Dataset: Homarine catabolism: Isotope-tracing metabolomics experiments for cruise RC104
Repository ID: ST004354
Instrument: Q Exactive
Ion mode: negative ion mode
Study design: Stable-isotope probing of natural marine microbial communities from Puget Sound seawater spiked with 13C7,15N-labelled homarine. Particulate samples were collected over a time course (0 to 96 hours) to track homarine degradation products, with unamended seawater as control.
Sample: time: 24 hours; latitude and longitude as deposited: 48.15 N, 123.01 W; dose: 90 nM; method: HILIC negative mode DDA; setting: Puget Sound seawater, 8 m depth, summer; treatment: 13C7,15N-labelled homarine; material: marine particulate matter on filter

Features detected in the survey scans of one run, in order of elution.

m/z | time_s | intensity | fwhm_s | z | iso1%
237.0626 | 1431 | 4.2e4 | 32 | - | -
145.0396 | 1431 | 3.9e4 | 29 | - | -
123.0664 | 1431 | 3.6e4 | 20 | - | -
124.0585 | 1431 | 3.2e4 | 39 | - | -
196.0356 | 1431 | 2.6e4 | 8 | - | -
606.7791 | 1431 | 2.6e4 | 8 | - | -
216.0521 | 1431 | 2.6e4 | 11 | - | -
110.0711 | 1431 | 2.0e4 | 17 | - | -
61.0163 | 1432 | 6.9e4 | 16 | - | -
129.0909 | 1432 | 4.0e4 | 32 | - | -
195.0880 | 1432 | 3.7e4 | 38 | - | -
290.0895 | 1432 | 2.0e4 | 7 | - | -
184.0621 | 1433 | 4.4e4 | 28 | - | -
503.8235 | 1433 | 3.5e4 | 8 | - | -
106.0158 | 1434 | 7.3e4 | 6 | - | -
450.8412 | 1434 | 5.3e4 | 13 | - | -
211.0831 | 1434 | 3.8e4 | 20 | - | -
134.0461 | 1434 | 2.6e4 | 4 | - | -
194.0677 | 1434 | 2.5e4 | 4 | - | -
147.0189 | 1435 | 4.8e4 | 26 | - | -
117.0292 | 1435 | 4.7e4 | 8 | - | -
93.0194 | 1435 | 4.4e4 | 21 | - | -
120.0317 | 1435 | 3.7e4 | 17 | - | -
153.0772 | 1435 | 3.6e4 | 9 | - | -
118.0134 | 1435 | 3.5e4 | 6 | - | -
523.8201 | 1435 | 3.1e4 | 11 | - | -
61.0020 | 1435 | 2.7e4 | 14 | - | -
609.7875 | 1437 | 3.9e4 | 5 | - | -
186.0665 | 1437 | 3.1e4 | 21 | - | -
576.8020 | 1438 | 3.3e4 | 6 | - | -
162.0493 | 1438 | 3.2e4 | 13 | - | -
259.0948 | 1438 | 2.9e4 | 25 | - | -
99.0069 | 1438 | 5.5e4 | 24 | - | -
112.0221 | 1438 | 3.9e4 | 24 | - | -
266.9290 | 1438 | 3.3e4 | 21 | - | -
149.0822 | 1438 | 3.0e4 | 16 | - | -
160.9639 | 1438 | 2.8e4 | 5 | - | -
176.0821 | 1440 | 5.9e4 | 22 | - | -
120.0272 | 1440 | 4.5e4 | 32 | - | -
155.0353 | 1440 | 4.5e4 | 9 | - | -
